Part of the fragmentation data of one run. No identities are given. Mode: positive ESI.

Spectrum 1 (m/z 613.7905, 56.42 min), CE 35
S above 33% of base peak: [586.6127]
M 8-33%: [293.0386 466.2537 569.1389 595.1289]
W below 8%: [595.8731]

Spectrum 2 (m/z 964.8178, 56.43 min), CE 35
S above 33% of base peak: [926.4223 932.4359 941.4962]
M 8-33%: [948.8516]

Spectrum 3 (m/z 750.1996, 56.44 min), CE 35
S above 33% of base peak: [672.1774]

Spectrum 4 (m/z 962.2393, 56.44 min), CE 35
S above 33% of base peak: [889.8105 927.6824 938.0945]
M 8-33%: [788.8430 845.1094 910.6408]

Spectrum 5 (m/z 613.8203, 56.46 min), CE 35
S above 33% of base peak: [499.0905 595.1552 604.9657]
M 8-33%: [259.2532 267.2687 341.6913 346.0944 463.0063 512.1332 526.2761 544.6365 552.0742 555.1249 556.0428 570.6346 592.4036 605.9506]
W below 8%: [451.3469]

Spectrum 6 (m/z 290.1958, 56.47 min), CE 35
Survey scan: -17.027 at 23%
S above 33% of base peak: [272.1781 272.9887]
M 8-33%: [164.9271 178.8227 195.1255 205.0216 248.9724 254.9569]
W below 8%: [95.0861 109.0635 175.8470 189.0979 197.1238 213.0512 259.1465 265.9765 274.3067]

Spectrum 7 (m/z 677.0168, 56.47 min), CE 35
S above 33% of base peak: [635.6783 649.1896 663.5562]

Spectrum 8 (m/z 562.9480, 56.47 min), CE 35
S above 33% of base peak: [467.3627 545.2401]
M 8-33%: [319.2214 325.1068 452.8659 462.9683 495.3705 499.2183 529.3063 539.8126 543.1666 544.1866 545.9016]
W below 8%: [527.1243 538.0818]

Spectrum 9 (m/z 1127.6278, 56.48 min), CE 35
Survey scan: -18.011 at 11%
S above 33% of base peak: [1109.5994]
M 8-33%: [453.0659 604.7434 895.8494 904.1174 997.1833 1124.8533]

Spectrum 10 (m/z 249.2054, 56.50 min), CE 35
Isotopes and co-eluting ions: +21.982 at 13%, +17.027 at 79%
S above 33% of base peak: [114.9274 172.9702]
M 8-33%: [231.1670]
W below 8%: [100.9926 116.8386 175.1189 231.9725 241.9349]

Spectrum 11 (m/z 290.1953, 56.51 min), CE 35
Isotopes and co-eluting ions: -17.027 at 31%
S above 33% of base peak: [226.9825 272.0477]
M 8-33%: [108.9781 171.0611 176.1893 273.1407]

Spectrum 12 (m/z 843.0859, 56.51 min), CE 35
S above 33% of base peak: [433.8880 477.5302 485.0606 600.8264 819.4993 825.2928 835.6386]
M 8-33%: [493.3022 674.4323 826.7192]

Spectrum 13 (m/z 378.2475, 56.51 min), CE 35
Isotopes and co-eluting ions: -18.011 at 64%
S above 33% of base peak: [278.3221 289.0651 333.0586 337.2545 343.4199 360.1604 360.8849]
M 8-33%: [122.8355 164.9094 216.9981 327.1443 328.7425 369.0285]

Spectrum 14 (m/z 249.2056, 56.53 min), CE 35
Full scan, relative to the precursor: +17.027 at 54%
S above 33% of base peak: [172.9033]
M 8-33%: [174.9811]
W below 8%: [100.9678 116.8451 203.1725 231.2175]

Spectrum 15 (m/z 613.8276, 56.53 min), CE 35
S above 33% of base peak: [569.4470 589.5389 595.3857]
M 8-33%: [429.9230 516.1534 585.8087 596.7349]

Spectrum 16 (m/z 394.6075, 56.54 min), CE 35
S above 33% of base peak: [377.3446]
M 8-33%: [223.1663 236.1008 289.2015 307.2859 337.2337 340.2645 345.6593 354.1529 375.9078]
W below 8%: [140.8553 157.0651 175.1796 180.9143 198.8925 228.0533 339.0702 372.3706]

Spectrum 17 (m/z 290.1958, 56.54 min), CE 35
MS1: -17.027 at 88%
S above 33% of base peak: [137.1211 168.9941 201.9134 241.0932 245.2792 255.0094 273.0588 280.7524]
M 8-33%: [141.1870 149.1610 152.9182 176.1593 179.1776 184.9144 201.2501 205.2564 212.1263 213.0480 229.9096 244.1055 246.8305 249.1099]

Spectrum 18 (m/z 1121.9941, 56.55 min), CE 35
S above 33% of base peak: [890.0891 990.1051]
M 8-33%: [666.2975 766.2015 778.1210 790.1277 878.0714 879.4235 991.0776 1090.3281 1103.9535]
W below 8%: [555.2371 678.0991 779.0371 890.8914 891.5222 925.8035 989.4567 1007.8906 1039.1335 1075.5645 1104.5754]

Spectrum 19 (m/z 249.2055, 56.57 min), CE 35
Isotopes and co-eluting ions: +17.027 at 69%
S above 33% of base peak: [172.9631]
M 8-33%: [114.8479 175.0232 231.0078]
W below 8%: [96.9926 116.8948 191.1538 220.8711]

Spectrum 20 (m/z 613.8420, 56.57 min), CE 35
S above 33% of base peak: [458.7734]
M 8-33%: [349.5482]

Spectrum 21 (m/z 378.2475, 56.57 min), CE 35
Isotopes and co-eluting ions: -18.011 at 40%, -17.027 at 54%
S above 33% of base peak: [360.7882]
M 8-33%: [111.0083 125.1324 148.9698 150.9742 211.1317 213.0760 311.1802 328.6796]
W below 8%: [136.1662 215.9216 363.3531]

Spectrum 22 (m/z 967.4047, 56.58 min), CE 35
S above 33% of base peak: [816.8726 884.9348 950.7942]
M 8-33%: [474.0762 580.6119 790.5709 948.6265]

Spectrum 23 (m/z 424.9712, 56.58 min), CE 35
S above 33% of base peak: [143.0590 325.2244 379.2881 389.1754 407.4596]
M 8-33%: [179.0091 239.2925 254.2872 291.2634 294.3470 338.4097 350.0065 361.1537 364.1960 365.3059 366.2404 367.4383 382.9101 393.1396 395.3732 403.3761 416.0911]

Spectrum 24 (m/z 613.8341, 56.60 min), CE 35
S above 33% of base peak: [595.2667]
M 8-33%: [327.3264 357.1379 403.1970 497.0110 509.6221 516.7175 568.8112 570.6716 593.7347]
W below 8%: [528.8973 556.3434]

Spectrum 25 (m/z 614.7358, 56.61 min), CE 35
S above 33% of base peak: [255.2541 372.9841 577.3814 582.3943 595.7690 597.5135]
M 8-33%: [542.9229 572.9616 578.8386 596.4821 606.2493]

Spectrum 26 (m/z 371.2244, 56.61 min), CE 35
S above 33% of base peak: [353.1661]
M 8-33%: [146.9417 335.1879]
W below 8%: [199.1222 255.3007 258.8814 282.9004 313.3679 314.9505 325.1245 329.2287 354.2959]

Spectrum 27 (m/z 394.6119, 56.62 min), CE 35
S above 33% of base peak: [195.0539 334.2482 335.9049 337.2837 348.0726 353.2147 376.4327 377.2458]
M 8-33%: [126.9680 210.1753 250.9086 281.8994 294.0123 327.0210 331.1101 344.6650 349.3046 364.1944]

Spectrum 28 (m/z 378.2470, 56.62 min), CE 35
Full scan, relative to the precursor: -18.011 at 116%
S above 33% of base peak: [155.0166 156.0974 256.8631 314.9146 342.9648 359.9908 361.0893]
M 8-33%: [112.9145 160.8705 329.0197 336.9776 342.1364]

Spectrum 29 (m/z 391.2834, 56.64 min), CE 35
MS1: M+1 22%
S above 33% of base peak: [148.9077 149.9446 166.9967 279.3253 280.0863 338.9391]
M 8-33%: [131.0695 182.8318 202.9422 255.1891 260.0471 261.7358 274.1181 325.3745 329.1689 343.0264 351.1382 356.4199 360.9271 364.0929 374.1631 375.2600]

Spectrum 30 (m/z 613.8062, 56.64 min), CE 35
S above 33% of base peak: [400.8970 500.1695 553.5002 590.5233 591.4615 595.2294]
M 8-33%: [355.2156 551.1640 578.3317]

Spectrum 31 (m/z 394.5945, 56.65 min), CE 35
S above 33% of base peak: [147.0321 345.2979 349.2906 377.3278]
M 8-33%: [150.1849 175.0601 181.0964 192.0282 195.1165 242.8896 267.3036 280.0455 323.1095 335.1732 348.1234 350.3586 353.2079 357.7376 359.1769 384.9574]
W below 8%: [293.2306 311.3305]

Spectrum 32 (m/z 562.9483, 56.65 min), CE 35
S above 33% of base peak: [209.0542 346.1738 474.2076 480.8222 490.3100 516.0070 526.1174 547.9745 554.7818]
M 8-33%: [283.1784 484.2238 498.3036 521.9923 527.7123]

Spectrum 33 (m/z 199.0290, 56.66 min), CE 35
S above 33% of base peak: [157.8295 181.0351]
M 8-33%: [80.8676 82.8860 96.9917 100.0005 110.9657 120.9003]
W below 8%: [69.0246 95.1237 106.9602 135.0791 139.1704 140.1599 141.0103 155.0142 163.1781 164.1648]

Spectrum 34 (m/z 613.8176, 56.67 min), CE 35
S above 33% of base peak: [567.5781 570.1821 576.2706 596.2091 604.6479]
M 8-33%: [551.4001 595.2457]

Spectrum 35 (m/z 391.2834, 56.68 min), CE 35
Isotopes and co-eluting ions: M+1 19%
S above 33% of base peak: [148.8839 150.0316 167.9528 261.2255 280.1347 347.3219 375.1383]
M 8-33%: [139.1138 159.1879 160.9036 166.8224 195.2254 216.9029 260.1416 261.9958 328.2280 329.2461 343.1632 361.0810 364.3172 374.1003 382.9403]

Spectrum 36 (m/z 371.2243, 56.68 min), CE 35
S above 33% of base peak: [335.1024 352.7574 353.4080]
M 8-33%: [185.1120 255.2363 259.3279 271.1787 299.3193 329.6925 335.8466 351.0519 369.2260]
W below 8%: [227.1133 240.9123 302.9286 328.9465 355.3427]

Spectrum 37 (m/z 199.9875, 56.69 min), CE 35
S above 33% of base peak: [158.8125]
W below 8%: [107.8890 121.0999 183.1133]

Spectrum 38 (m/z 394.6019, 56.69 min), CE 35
S above 33% of base peak: [376.0747 377.0878]
M 8-33%: [209.1113 307.2397 324.8331 359.3913]
W below 8%: [316.2654 318.0705 357.8117 377.7174]

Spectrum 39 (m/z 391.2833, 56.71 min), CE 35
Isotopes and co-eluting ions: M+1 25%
S above 33% of base peak: [148.9164 149.9884 167.0236 167.8606 279.0643 280.0955 356.3650 374.1999]
M 8-33%: [153.1136 179.1336 183.1409 214.8768 219.1449 259.3113 262.0491 295.0201 310.9016 343.2859 347.0499 357.1726 375.0334 383.1742]

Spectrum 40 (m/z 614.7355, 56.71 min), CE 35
S above 33% of base peak: [541.3483 568.0775 596.1588]
M 8-33%: [423.4249 515.0545 516.4544 597.7944]

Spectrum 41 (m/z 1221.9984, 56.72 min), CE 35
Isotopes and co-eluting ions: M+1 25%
S above 33% of base peak: [1090.0692]
M 8-33%: [778.2637 878.4229 890.5964 978.1006 990.1321 1091.0558]
W below 8%: [554.2147 677.9221 779.2495 799.0003 866.3339 958.2556 978.9390 989.5259 991.0967 1070.9830 1176.8242 1202.5830]

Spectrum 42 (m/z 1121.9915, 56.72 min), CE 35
S above 33% of base peak: [878.1082 989.9817]
M 8-33%: [572.4835 778.1511 869.9536 879.0199 890.1168 891.0255]
W below 8%: [665.9819 678.1074 738.2058 745.3915 766.1001 858.0520 970.0547 991.2734 1109.5834]

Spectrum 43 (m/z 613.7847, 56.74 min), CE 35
S above 33% of base peak: [455.0855 519.7787 574.8336 577.4096 595.4355]
M 8-33%: [381.0527 481.7286 512.9713 557.6221 566.9367]

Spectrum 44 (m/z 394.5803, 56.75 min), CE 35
S above 33% of base peak: [377.2239]
M 8-33%: [164.9923 339.1145 353.1397 358.8159 360.3651 361.1602 376.1801]
W below 8%: [163.0053 211.1503 222.9156 250.0622 277.1938 323.3539 340.8973 379.2607]

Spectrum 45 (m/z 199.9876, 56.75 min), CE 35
S above 33% of base peak: [158.8418]
M 8-33%: [171.2181]
W below 8%: [72.0752 84.0856 95.0560 97.0829 107.8863]

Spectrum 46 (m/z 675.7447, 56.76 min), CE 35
S above 33% of base peak: [381.0486 395.9763 549.7473 613.9012 617.2236 625.4429 629.1028 656.9932 658.0800 666.0034]
M 8-33%: [281.1092 375.7991 501.1688 542.0725 565.9887 595.0170 639.5193]
W below 8%: [627.3133]

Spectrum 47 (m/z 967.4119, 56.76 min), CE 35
S above 33% of base peak: [791.0751 921.7120 936.5540]

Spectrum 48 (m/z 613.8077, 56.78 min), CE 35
S above 33% of base peak: [605.2563]
M 8-33%: [341.2582 505.2340 567.9434 595.8866]

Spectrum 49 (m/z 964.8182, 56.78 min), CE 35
S above 33% of base peak: [547.4778 794.0673 880.6647 888.0983]
M 8-33%: [373.1691 885.0491 926.6011]

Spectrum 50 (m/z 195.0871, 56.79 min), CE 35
S above 33% of base peak: [138.0107]
M 8-33%: [153.0624 154.0057 177.0576]
W below 8%: [94.8649 106.9302 135.0619 139.0961]

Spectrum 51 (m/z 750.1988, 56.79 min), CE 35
S above 33% of base peak: [616.4929 664.6658 679.8061 704.3588 705.6708 714.1120]
M 8-33%: [496.7020 698.5797 712.5352]

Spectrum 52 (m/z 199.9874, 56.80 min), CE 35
S above 33% of base peak: [158.8241]

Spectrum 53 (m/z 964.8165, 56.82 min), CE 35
S above 33% of base peak: [294.0935 934.6763 947.6733]
M 8-33%: [768.1071 902.0518]

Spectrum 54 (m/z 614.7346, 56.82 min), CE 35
S above 33% of base peak: [525.0571 544.6949 578.1236 596.1377]

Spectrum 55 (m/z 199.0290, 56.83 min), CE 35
S above 33% of base peak: [83.0194 157.9532 181.0160]
M 8-33%: [81.0975 86.1124 92.9521 95.0613 96.9730 111.0666 114.0187 121.0891 124.8824 163.0344]
W below 8%: [69.0192 93.9555 107.0351 110.1252 134.9553 139.0790 155.0992 180.1272 189.8842]

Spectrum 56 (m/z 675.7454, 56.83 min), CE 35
S above 33% of base peak: [423.4520]

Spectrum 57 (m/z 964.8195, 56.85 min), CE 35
S above 33% of base peak: [655.8259 890.4278 918.0872 946.5857]
M 8-33%: [623.8380 827.1257 926.7772]

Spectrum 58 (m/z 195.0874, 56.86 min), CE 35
S above 33% of base peak: [138.0002]
M 8-33%: [153.8564 177.0764]
W below 8%: [89.0529 109.9123]

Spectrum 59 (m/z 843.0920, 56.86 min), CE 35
S above 33% of base peak: [497.2553 584.8792 750.4360 797.0800 799.6872 824.2880]
M 8-33%: [459.0092 577.3693 710.5607 805.8782]

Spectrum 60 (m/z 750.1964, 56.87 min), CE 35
S above 33% of base peak: [491.7823 696.7196]
M 8-33%: [652.3260]

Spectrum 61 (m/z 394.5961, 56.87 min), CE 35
S above 33% of base peak: [255.0836 281.3464 349.1112 377.3985]
M 8-33%: [122.9638 149.9625 150.9232 152.8829 181.1015 214.1798 276.8545 285.0806 309.0569 327.2620 332.9853 335.2153 345.2357 348.2365 352.8594 357.1460 359.0721]
W below 8%: [223.2469]

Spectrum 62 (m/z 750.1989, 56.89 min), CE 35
S above 33% of base peak: [603.9309 627.9074 707.1996 732.2471]
M 8-33%: [520.6254 722.5399]

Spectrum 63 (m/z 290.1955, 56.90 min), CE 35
S above 33% of base peak: [272.8356]
M 8-33%: [162.0742 226.9663 255.3181 269.2780 278.1653]
W below 8%: [147.1090 154.9728 158.9741 171.1946 179.0894 206.1325 233.1129 244.0341 246.8360 249.2640 257.2398 262.1297 273.8512]

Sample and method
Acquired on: LTQ-FT (Thermo Fisher Scientific)
Run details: blank injection
Study: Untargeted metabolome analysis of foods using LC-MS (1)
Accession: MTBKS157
